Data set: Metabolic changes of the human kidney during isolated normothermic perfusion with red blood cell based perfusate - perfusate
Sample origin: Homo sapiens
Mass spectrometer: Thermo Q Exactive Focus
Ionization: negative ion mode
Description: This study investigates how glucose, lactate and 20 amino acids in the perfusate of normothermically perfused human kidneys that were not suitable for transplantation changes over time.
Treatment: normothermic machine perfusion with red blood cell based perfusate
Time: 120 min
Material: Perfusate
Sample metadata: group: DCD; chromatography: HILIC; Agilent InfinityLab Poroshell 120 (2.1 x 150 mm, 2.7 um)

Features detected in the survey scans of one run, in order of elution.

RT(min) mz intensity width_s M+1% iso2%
14.39 175.022 6.2e4 2 - -
14.42 175.006 4.2e4 5 - -
14.42 221.066 3.8e4 28 - -
14.43 78.958 2.0e5 4 - -
14.43 174.906 3.2e4 4 - -
14.43 174.900 5.5e4 15 - -
14.43 76.970 5.4e4 4 - -
14.43 125.900 3.9e4 4 - -
14.46 414.858 3.2e4 5 - -
14.47 76.970 5.8e4 2 - -
14.47 272.924 1.1e5 175 - -
14.48 78.958 2.2e5 10 - -
14.48 119.069 5.4e4 13 - -
14.48 173.282 2.8e4 5 - -
14.48 176.655 2.8e4 5 - -
14.49 175.018 2.2e5 10 - -
14.50 175.007 4.5e4 6 - -
14.50 125.900 4.1e4 5 - -
14.51 85.029 5.9e4 58 - -
14.51 175.021 9.3e4 2 - -
14.51 76.970 5.4e4 3 - -
14.55 175.019 2.1e5 4 - -
14.56 88.988 1.7e5 89 - -
14.57 174.894 2.1e5 3 - -
14.57 119.000 5.0e4 2 - -
14.57 174.907 3.9e4 4 - -
14.59 175.017 2.0e5 1 - -
14.59 118.999 4.3e4 2 - -
14.59 182.997 2.9e4 161 - -
14.60 78.958 2.0e5 9 - -
14.60 276.887 5.0e4 43 - -
14.60 125.900 4.8e4 5 - -
14.61 119.070 4.5e4 2 - -
14.62 174.906 2.9e4 5 - -
14.62 156.894 2.8e4 12 - -
14.63 174.895 2.0e5 6 - -
14.63 175.004 3.2e4 6 - -
14.64 105.019 1.3e5 121 - -
14.65 175.017 1.9e5 2 - -
14.68 78.958 2.1e5 7 - -
14.68 125.900 3.5e4 3 - -
14.69 175.020 1.9e5 3 - -
14.69 119.070 4.1e4 4 - -
14.70 119.000 4.7e4 10 - -
14.70 156.893 2.8e4 7 - -
14.70 174.894 2.0e5 7 - -
14.71 96.977 9.0e4 52 - -
14.71 199.957 3.2e4 13 - -
14.73 175.017 2.1e5 8 - -
14.75 76.970 6.1e4 14 - -
14.75 175.005 4.6e4 5 - -
14.75 78.958 2.0e5 5 - -
14.76 125.900 4.1e4 10 - -
14.78 90.028 5.2e4 110 - -
14.78 174.908 3.9e4 3 - -
14.78 76.970 5.7e4 6 - -
14.80 78.958 2.0e5 13 - -
14.81 224.096 6.8e4 406 - -
14.83 175.020 1.4e5 4 - -
14.84 96.977 8.2e4 8 - -
14.85 119.070 4.5e4 7 - -
14.86 274.916 2.8e4 9 - -
14.87 159.078 2.8e4 4 - -
14.88 175.006 2.8e4 6 - -
14.89 174.895 2.0e5 6 - -
14.89 638.006 7.3e4 295 - -
14.89 116.035 3.0e4 11 - -
14.90 179.056 3.0e4 8 - -
14.91 175.020 1.6e5 3 - -
14.91 174.907 4.2e4 4 - -
14.96 174.900 6.2e4 46 - -
14.97 125.900 4.5e4 8 - -
14.99 76.970 7.1e4 6 - -
15.00 78.958 2.2e5 11 - -
15.00 175.005 3.5e4 24 - -
15.00 156.894 2.9e4 12 - -
15.01 159.078 2.9e4 3 - -
15.04 125.900 3.7e4 5 - -
15.04 113.024 3.1e4 19 - -
15.06 175.015 5.7e4 5 - -
15.07 76.970 6.3e4 9 - -
15.07 111.009 6.0e4 11 - -
15.09 125.900 3.4e4 4 - -
15.10 174.907 3.4e4 5 - -
15.12 156.894 2.8e4 18 - -
15.13 78.958 1.3e5 1 - -
15.14 78.958 2.1e5 15 - -
15.14 78.958 1.0e5 1 - -
15.15 80.975 1.3e5 83 - -
15.15 140.986 7.1e4 63 - -
15.15 84.009 4.1e4 14 - -
15.16 174.907 3.3e4 6 - -
15.18 174.893 1.6e5 7 - -
15.18 118.999 4.4e4 2 - -
15.18 583.975 5.1e4 68 - -
15.19 125.900 3.4e4 5 - -
15.20 179.056 3.1e4 13 - -
15.23 175.019 1.9e5 11 - -
15.24 96.977 8.2e4 25 - -
15.24 111.009 5.8e4 7 - -
15.24 78.958 2.0e5 5 - -
15.24 196.903 3.1e4 10 - -
15.25 76.970 5.8e4 6 - -
15.25 159.077 2.9e4 3 - -
15.26 117.056 3.7e4 65 - -
15.27 125.900 3.5e4 4 - -
15.27 76.970 5.4e4 3 - -
15.28 175.017 1.7e5 3 - -
15.28 78.959 1.3e5 4 - -
15.29 196.903 3.3e4 3 - -
15.29 76.979 3.0e4 7 - -
15.30 174.907 3.1e4 8 - -
15.30 113.024 3.4e4 13 - -
15.32 76.970 6.7e4 10 - -
15.32 196.903 2.8e4 3 - -
15.36 85.029 5.2e4 9 - -
15.36 174.893 1.7e5 4 - -
15.37 78.958 1.8e5 9 - -
15.37 125.900 4.7e4 6 - -
15.37 175.006 3.4e4 6 - -
15.38 174.908 3.4e4 4 - -
15.39 196.903 3.0e4 3 - -
15.41 174.906 3.0e4 9 - -
15.42 119.070 4.7e4 5 - -
15.42 159.078 3.0e4 12 - -
15.42 196.903 2.9e4 4 - -
15.44 122.025 3.8e4 317 - -
15.46 78.958 1.8e5 14 - -
15.46 175.005 3.0e4 3 - -
15.48 179.056 3.5e4 16 - -
15.48 196.904 3.5e4 2 - -
15.50 119.071 4.1e4 2 - -
15.51 125.900 3.4e4 10 - -
15.52 181.071 2.8e4 222 - -
15.54 196.904 2.9e4 3 - -
15.55 111.000 4.0e4 2 - -
15.57 175.017 1.8e5 6 - -
15.57 140.986 7.8e4 30 - -
15.57 196.903 3.1e4 3 - -
15.58 76.970 6.4e4 8 - -
15.58 175.006 3.9e4 20 - -
15.61 174.894 1.7e5 4 - -
15.63 119.070 4.8e4 4 - -
15.64 175.022 3.3e4 4 - -
15.65 125.900 4.2e4 4 - -
15.66 174.896 1.6e5 6 - -
15.66 88.040 8.3e4 56 - -
15.67 196.903 3.7e4 8 - -
15.68 156.895 3.4e4 29 - -
15.69 174.908 4.1e4 13 - -
15.71 76.970 6.1e4 2 - -
15.73 78.958 1.7e5 6 - -
15.75 174.892 1.0e5 4 - -
15.75 76.979 2.8e4 10 - -
15.75 85.029 5.0e4 31 - -
15.76 174.900 5.5e4 15 - -
15.76 196.903 4.1e4 6 - -
15.77 174.895 1.7e5 41 - -
15.78 78.959 1.6e5 3 - -
15.78 174.907 3.6e4 8 - -
15.79 140.986 7.7e4 8 - -
15.80 136.991 6.1e4 113 - -
15.82 95.980 1.5e5 134 - -
15.83 179.056 2.8e4 23 - -
15.84 125.900 3.9e4 16 - -
15.85 175.020 1.3e5 3 - -
15.88 76.970 6.1e4 9 - -
15.89 272.882 2.9e4 5 - -
15.90 188.059 2.9e4 32 - -
15.91 175.020 1.5e5 2 - -
15.91 119.069 5.2e4 9 - -
15.92 174.893 1.4e5 2 - -
15.93 131.082 2.2e5 24 7 -
15.93 175.005 3.3e4 14 - -
15.93 78.958 1.8e5 5 - -
15.95 78.958 1.7e5 11 - -
15.96 174.893 1.4e5 1 - -
15.97 173.104 2.3e5 22 - -
15.98 113.024 3.0e4 39 - -
16.00 175.019 1.7e5 9 - -
16.00 119.070 5.4e4 5 - -
16.00 96.977 8.7e4 41 - -
16.01 125.900 3.7e4 7 - -
16.03 183.130 1.7e5 23 - -
16.04 85.029 5.1e4 19 - -
16.05 140.121 5.4e4 22 - -
16.06 118.999 4.9e4 8 - -
16.06 88.040 6.7e4 24 - -
16.07 136.991 6.6e4 25 - -
16.08 305.875 4.5e4 5 - -
16.08 123.022 7.2e4 96 - -
16.08 174.899 3.6e4 3 - -
16.09 78.958 1.6e5 12 - -
16.10 174.892 4.4e4 2 - -
16.11 88.040 6.8e4 188 - -
16.12 125.900 3.7e4 8 - -
16.12 159.077 2.9e4 7 - -
16.15 174.898 4.6e4 3 - -
16.18 78.958 1.6e5 6 - -
16.18 76.970 7.7e4 18 - -
